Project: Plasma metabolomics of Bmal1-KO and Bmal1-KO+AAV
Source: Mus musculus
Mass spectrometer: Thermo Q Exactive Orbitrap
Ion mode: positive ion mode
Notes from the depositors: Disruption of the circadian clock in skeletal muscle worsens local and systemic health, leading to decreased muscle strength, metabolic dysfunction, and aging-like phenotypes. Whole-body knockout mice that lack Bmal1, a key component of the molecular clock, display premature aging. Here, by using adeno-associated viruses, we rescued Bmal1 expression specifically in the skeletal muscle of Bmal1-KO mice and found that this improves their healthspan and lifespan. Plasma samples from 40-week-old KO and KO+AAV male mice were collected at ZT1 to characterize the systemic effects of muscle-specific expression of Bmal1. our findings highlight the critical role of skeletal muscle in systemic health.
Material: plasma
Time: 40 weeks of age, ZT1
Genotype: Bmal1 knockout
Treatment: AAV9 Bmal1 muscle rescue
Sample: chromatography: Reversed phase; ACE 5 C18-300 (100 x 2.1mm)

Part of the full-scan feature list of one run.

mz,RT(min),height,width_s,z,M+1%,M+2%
70.013,6.37,2.5e5,5,-,-,-
174.110,6.37,2.1e5,3,-,-,-
137.069,6.37,1.9e5,2,-,-,-
79.054,6.37,3.5e5,2,-,-,-
156.966,6.37,1.5e5,234,-,-,-
238.107,6.37,1.4e5,2,-,-,-
158.027,6.37,1.3e5,2,-,-,-
159.065,6.37,1.2e5,33,-,-,-
230.157,6.37,1.7e5,5,-,-,-
183.080,6.37,1.2e5,9,-,-,-
120.047,6.38,3.0e5,2,-,-,-
100.510,6.38,1.7e5,1,-,-,-
220.180,6.38,1.2e5,8,-,-,-
143.959,6.38,1.0e5,7,-,-,-
139.075,6.38,9.9e4,31,-,-,-
81.521,6.39,2.1e5,3,-,-,-
271.091,6.39,2.0e5,2,-,-,-
156.138,6.39,1.5e5,3,-,-,-
102.013,6.39,1.1e5,2,-,-,-
309.047,6.39,1.1e5,2,-,-,-
293.074,6.39,2.9e5,2,-,-,-
120.024,6.40,3.9e5,131,-,-,-
91.028,6.40,1.0e5,1,-,-,-
325.088,6.40,9.7e5,2,1,16,-
341.062,6.40,3.1e5,3,1,15,-
141.054,6.41,5.9e5,3,1,7,-
109.029,6.41,1.5e5,2,-,-,-
267.085,6.41,1.1e5,2,-,-,-
200.549,6.41,1.1e5,2,-,-,-
320.133,6.42,1.3e5,3,1,16,-
188.091,6.42,1.1e5,3,-,-,-
108.081,6.44,7.3e5,4,1,8,-
169.097,6.44,3.8e5,3,1,7,-
342.117,6.44,3.1e5,3,1,18,-
364.099,6.44,1.6e5,2,1,17,-
359.144,6.45,2.0e5,2,1,22,-
328.138,6.46,9.3e5,4,1,17,3
212.091,6.46,2.9e5,3,1,10,-
310.127,6.46,1.4e5,4,1,16,-
148.018,6.47,1.2e5,67,-,-,-
